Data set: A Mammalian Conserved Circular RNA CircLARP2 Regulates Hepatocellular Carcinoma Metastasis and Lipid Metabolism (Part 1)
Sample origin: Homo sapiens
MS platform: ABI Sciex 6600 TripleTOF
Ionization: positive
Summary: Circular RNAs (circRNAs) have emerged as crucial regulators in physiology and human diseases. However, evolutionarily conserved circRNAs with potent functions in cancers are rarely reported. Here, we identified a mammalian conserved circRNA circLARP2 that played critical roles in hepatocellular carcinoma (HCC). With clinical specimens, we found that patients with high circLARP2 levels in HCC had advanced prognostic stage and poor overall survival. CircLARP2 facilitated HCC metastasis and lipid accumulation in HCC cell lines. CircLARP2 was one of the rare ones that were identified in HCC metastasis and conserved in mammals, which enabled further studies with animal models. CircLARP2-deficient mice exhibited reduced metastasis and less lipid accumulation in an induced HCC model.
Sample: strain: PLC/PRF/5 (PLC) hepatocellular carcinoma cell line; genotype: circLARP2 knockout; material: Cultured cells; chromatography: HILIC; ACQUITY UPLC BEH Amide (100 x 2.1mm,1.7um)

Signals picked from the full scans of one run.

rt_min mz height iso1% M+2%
17.46 623.5753 2.0e6 - -
17.46 660.5671 1.7e6 - -
17.47 561.5232 2.4e7 40 -
17.47 243.2103 2.0e7 26 -
17.47 257.2258 1.7e7 23 -
17.47 287.2726 1.4e7 24 -
17.47 259.2415 1.2e7 26 -
17.47 229.1946 1.0e7 - -
17.47 273.2570 9.6e6 19 -
17.47 233.2258 7.9e6 - -
17.47 203.1790 7.6e6 - -
17.47 201.1634 7.5e6 - -
17.47 653.5482 6.2e6 55 -
17.47 219.2103 6.2e6 - -
17.47 313.2881 6.1e6 - -
17.47 245.2258 4.8e6 - -
17.47 261.2571 4.7e6 - -
17.47 299.2727 3.8e6 - -
17.47 221.2258 3.5e6 - -
17.47 815.7466 3.3e6 - -
17.47 235.2415 3.3e6 - -
17.47 327.3037 3.0e6 - -
17.47 383.3662 2.9e6 - -
17.47 217.1066 2.0e6 - -
17.48 832.7740 1.4e7 63 -
17.48 367.3350 1.0e7 - -
17.48 957.7856 9.0e6 - -
17.48 587.5389 6.1e6 - -
17.48 675.5337 3.3e6 - -
17.48 381.3506 2.7e6 - -
17.48 868.8469 2.6e6 74 -
17.48 536.4745 2.4e6 - -
17.48 737.6959 2.4e6 - -
17.49 643.5641 1.7e6 - -
17.50 1289.1852 2.5e7 98 47
17.50 1315.2005 1.7e7 94 47
17.50 942.8430 1.7e7 48 -
17.50 615.5336 1.5e7 47 -
17.50 919.7691 1.1e7 52 -
17.50 1017.9338 1.1e7 78 29
17.50 589.5533 9.2e6 40 -
17.50 981.8621 7.8e6 48 -
17.50 635.5389 7.3e6 45 -
17.50 649.5898 7.1e6 53 -
17.50 1294.1410 6.6e6 109 42
17.50 983.8028 6.4e6 49 -
17.50 561.4868 5.4e6 42 -
17.50 932.7687 4.4e6 - -
17.50 939.7736 3.9e6 78 -
17.50 818.7572 2.8e6 - -
17.51 1004.8613 2.4e7 79 45
17.51 913.7595 2.3e7 66 22
17.51 692.6327 1.6e7 51 27
17.51 697.5884 1.4e7 50 18
17.51 887.7438 9.4e6 - -
17.51 858.7899 9.3e6 - -
17.51 599.5021 7.1e6 44 -
17.51 1067.9424 6.5e6 75 -
17.51 1321.1584 3.9e6 - -
17.51 1093.9584 3.4e6 - -
17.51 559.5070 3.3e6 - -
17.51 1032.8907 3.0e6 - -
17.51 896.8066 2.7e6 - -
17.51 613.5542 2.5e6 - -
17.51 311.2362 2.0e6 - -
17.51 838.7325 2.0e6 - -
17.51 676.5376 1.9e6 - -
17.52 609.5225 2.3e7 43 -
17.52 940.8302 2.2e7 70 -
17.52 891.7752 1.9e7 62 -
17.52 651.5328 1.5e7 49 -
17.52 923.7439 9.8e6 65 -
17.52 865.7572 6.1e6 82 -
17.52 966.8434 4.9e6 - -
17.53 625.5171 1.5e7 59 -
17.53 972.8942 1.0e7 60 -
17.53 897.7306 1.0e7 63 37
17.55 986.9069 1.4e7 68 -
17.55 633.5712 4.9e6 - -
17.57 885.7881 2.0e7 73 31
17.57 946.8789 1.7e7 72 -
17.57 934.8739 1.3e7 58 -
17.57 339.2889 1.1e7 - -
17.57 1649.4416 5.9e6 - -
17.57 1715.5129 4.1e6 - -
17.58 859.7703 2.5e7 69 33
17.58 960.8929 2.0e7 68 30
17.58 1735.5674 1.8e7 103 78
17.58 1709.5501 1.6e7 115 80
17.58 217.8443 5.0e6 - -
17.58 265.2521 4.4e6 - -
17.59 1761.5818 8.8e6 115 80
17.59 313.2729 8.7e6 - -
17.59 1683.5357 7.9e6 155 -
17.59 871.7146 4.9e6 78 -
17.61 340.2920 3.6e6 - -
17.63 883.7573 1.3e7 - -
17.64 894.7964 5.9e6 - -
17.64 829.7239 5.8e6 - -
17.64 966.8453 3.8e6 - -
